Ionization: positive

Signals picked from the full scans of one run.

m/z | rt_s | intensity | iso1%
359.235 | 995 | 1.2e1 | -
619.589 | 996 | 2.4e1 | -
217.104 | 996 | 2.2e1 | -
684.641 | 996 | 2.2e1 | -
184.985 | 996 | 2.0e1 | -
700.682 | 996 | 1.9e1 | -
722.759 | 996 | 1.5e1 | -
215.123 | 996 | 4.2e1 | -
595.593 | 996 | 3.4e1 | -
591.561 | 996 | 2.8e1 | -
383.277 | 996 | 2.1e1 | -
528.554 | 996 | 2.0e1 | -
521.486 | 996 | 1.8e1 | -
273.170 | 997 | 4.3e1 | -
688.680 | 997 | 3.2e1 | -
656.602 | 997 | 2.8e1 | -
642.599 | 997 | 2.6e1 | -
665.680 | 997 | 2.2e1 | -
427.305 | 997 | 2.2e1 | -
487.366 | 997 | 1.9e1 | -
136.024 | 997 | 1.5e1 | -
644.614 | 997 | 3.6e1 | -
229.145 | 997 | 3.6e1 | -
609.620 | 997 | 3.4e1 | -
399.311 | 997 | 3.2e1 | -
690.684 | 997 | 3.1e1 | -
614.555 | 997 | 2.8e1 | -
623.635 | 997 | 2.5e1 | -
532.479 | 997 | 1.7e1 | -
569.588 | 998 | 2.4e1 | -
519.472 | 998 | 1.1e1 | -
721.743 | 998 | 1.0e1 | -
636.644 | 999 | 5.1e1 | -
590.563 | 999 | 4.9e1 | -
616.588 | 999 | 4.2e1 | -
635.626 | 999 | 3.4e1 | -
654.636 | 999 | 2.9e1 | -
471.329 | 999 | 2.6e1 | -
362.931 | 999 | 2.5e1 | -
430.913 | 999 | 2.3e1 | -
457.324 | 999 | 1.7e1 | -
149.936 | 999 | 1.3e1 | -
170.101 | 999 | 1.2e1 | -
605.894 | 999 | 1.1e1 | -
102.075 | 999 | 1.1e1 | -
622.619 | 999 | 5.1e1 | -
607.591 | 999 | 3.3e1 | -
577.541 | 999 | 2.7e1 | -
647.619 | 999 | 2.4e1 | -
589.544 | 999 | 2.4e1 | -
661.633 | 999 | 2.1e1 | -
721.574 | 999 | 2.0e1 | -
515.373 | 999 | 2.0e1 | -
762.787 | 999 | 9.1e0 | -
554.559 | 1000 | 3.9e1 | -
638.649 | 1000 | 3.7e1 | -
678.688 | 1000 | 3.7e1 | -
621.616 | 1000 | 3.2e1 | -
633.615 | 1000 | 3.0e1 | -
581.577 | 1000 | 2.9e1 | -
621.437 | 1000 | 2.9e1 | -
506.466 | 1000 | 1.5e1 | -
139.991 | 1000 | 1.2e1 | -
443.331 | 1000 | 2.6e1 | -
625.202 | 1000 | 2.4e1 | -
542.560 | 1000 | 2.1e1 | -
575.535 | 1000 | 1.9e1 | -
479.347 | 1000 | 1.4e1 | -
406.332 | 1000 | 1.3e1 | -
612.190 | 1001 | 4.9e1 | -
129.989 | 1001 | 3.7e1 | -
553.551 | 1001 | 2.7e1 | -
638.204 | 1001 | 2.2e1 | -
626.196 | 1001 | 2.0e1 | -
546.505 | 1001 | 2.0e1 | -
112.090 | 1001 | 1.9e1 | -
443.347 | 1001 | 1.9e1 | -
124.088 | 1001 | 1.4e1 | -
436.342 | 1002 | 3.8e1 | -
574.531 | 1002 | 3.1e1 | -
182.189 | 1002 | 2.0e1 | -
102.095 | 1002 | 1.4e1 | -
558.506 | 1002 | 1.3e1 | -
279.161 | 1002 | 4.2e1 | -
619.594 | 1002 | 2.8e1 | -
652.672 | 1002 | 2.8e1 | -
613.176 | 1002 | 2.5e1 | -
528.546 | 1002 | 1.2e1 | -
715.684 | 1002 | 1.1e1 | -
624.631 | 1003 | 4.8e1 | -
615.151 | 1003 | 3.3e1 | 52
430.919 | 1003 | 3.1e1 | -
583.605 | 1003 | 2.5e1 | -
515.359 | 1003 | 2.0e1 | -
257.139 | 1003 | 1.2e1 | -
683.617 | 1003 | 9.1e0 | -
522.504 | 1003 | 3.6e1 | -
371.312 | 1003 | 3.2e1 | -
471.322 | 1003 | 2.8e1 | -
702.669 | 1003 | 2.6e1 | -
659.655 | 1003 | 1.3e1 | -
537.909 | 1003 | 1.2e1 | -
766.733 | 1003 | 1.1e1 | -
590.555 | 1004 | 5.0e1 | -
602.568 | 1004 | 3.7e1 | -
534.491 | 1004 | 2.5e1 | -
656.618 | 1004 | 2.5e1 | -
615.565 | 1004 | 2.3e1 | -
338.344 | 1004 | 2.1e1 | -
504.454 | 1004 | 1.2e1 | -
158.969 | 1004 | 4.1e1 | -
441.306 | 1004 | 3.4e1 | -
443.326 | 1004 | 2.4e1 | -
512.513 | 1004 | 2.1e1 | -
525.532 | 1004 | 1.2e1 | -
650.652 | 1005 | 4.5e1 | -
624.206 | 1005 | 3.7e1 | -
678.689 | 1005 | 3.0e1 | -
614.561 | 1005 | 2.9e1 | -
546.498 | 1005 | 2.2e1 | -
679.694 | 1005 | 2.2e1 | -
617.580 | 1005 | 1.8e1 | -
529.369 | 1005 | 1.1e1 | -
731.731 | 1005 | 1.1e1 | -
638.648 | 1005 | 4.4e1 | -
672.638 | 1005 | 3.2e1 | -
663.652 | 1005 | 2.9e1 | -
637.655 | 1005 | 2.2e1 | -
721.586 | 1005 | 1.9e1 | -
638.217 | 1005 | 1.8e1 | -
732.735 | 1005 | 1.8e1 | -
663.453 | 1005 | 1.2e1 | -
664.659 | 1006 | 3.7e1 | -
593.579 | 1006 | 3.4e1 | -
692.701 | 1006 | 3.2e1 | -
623.629 | 1006 | 3.1e1 | -
146.982 | 1006 | 2.6e1 | -
553.545 | 1006 | 2.4e1 | -
703.692 | 1006 | 1.8e1 | -
103.954 | 1006 | 1.7e1 | -
643.600 | 1006 | 1.5e1 | -
173.082 | 1006 | 1.4e1 | -
544.479 | 1006 | 1.3e1 | -
498.896 | 1006 | 1.2e1 | -
649.639 | 1006 | 2.6e1 | -
611.633 | 1006 | 2.2e1 | -
496.481 | 1006 | 1.7e1 | -
744.729 | 1006 | 1.6e1 | -
720.738 | 1006 | 1.3e1 | -
660.639 | 1007 | 4.5e1 | -
647.632 | 1007 | 3.7e1 | -
536.522 | 1007 | 3.5e1 | -
658.620 | 1007 | 3.2e1 | -
639.659 | 1007 | 2.3e1 | -
469.924 | 1007 | 2.3e1 | -
600.536 | 1007 | 2.1e1 | -
587.523 | 1007 | 2.1e1 | -
598.629 | 1007 | 2.0e1 | -
197.982 | 1007 | 1.5e1 | -
674.656 | 1007 | 3.9e1 | -
670.637 | 1007 | 3.0e1 | -
558.497 | 1007 | 2.6e1 | 54
355.273 | 1007 | 2.3e1 | -
615.553 | 1007 | 1.8e1 | -
657.620 | 1007 | 1.2e1 | -
593.585 | 1008 | 3.2e1 | -
539.535 | 1008 | 2.8e1 | -
652.684 | 1008 | 2.7e1 | -
553.556 | 1008 | 2.5e1 | -
532.490 | 1008 | 2.4e1 | -
569.586 | 1008 | 2.2e1 | -
629.583 | 1008 | 2.0e1 | -
505.449 | 1008 | 1.3e1 | -
331.205 | 1008 | 1.1e1 | -
617.432 | 1008 | 1.0e1 | -
656.601 | 1008 | 3.1e1 | -
628.574 | 1008 | 3.0e1 | -
637.644 | 1008 | 2.6e1 | -
392.296 | 1008 | 1.9e1 | -
693.708 | 1008 | 1.9e1 | -
492.460 | 1008 | 1.4e1 | -
506.470 | 1008 | 1.3e1 | -
399.304 | 1009 | 3.5e1 | -
215.128 | 1009 | 3.3e1 | -
607.597 | 1009 | 3.1e1 | -
534.500 | 1009 | 2.9e1 | -
670.625 | 1009 | 2.4e1 | -
533.476 | 1009 | 2.0e1 | -
615.148 | 1009 | 1.7e1 | -
540.548 | 1009 | 3.7e1 | -
613.541 | 1009 | 1.8e1 | -
326.886 | 1009 | 1.7e1 | -
500.507 | 1009 | 1.3e1 | -
182.190 | 1010 | 3.0e1 | -
522.506 | 1010 | 2.7e1 | -
625.644 | 1010 | 2.1e1 | -
584.616 | 1010 | 2.1e1 | -
401.937 | 1010 | 1.8e1 | -
523.493 | 1010 | 1.7e1 | -
441.310 | 1010 | 3.9e1 | -
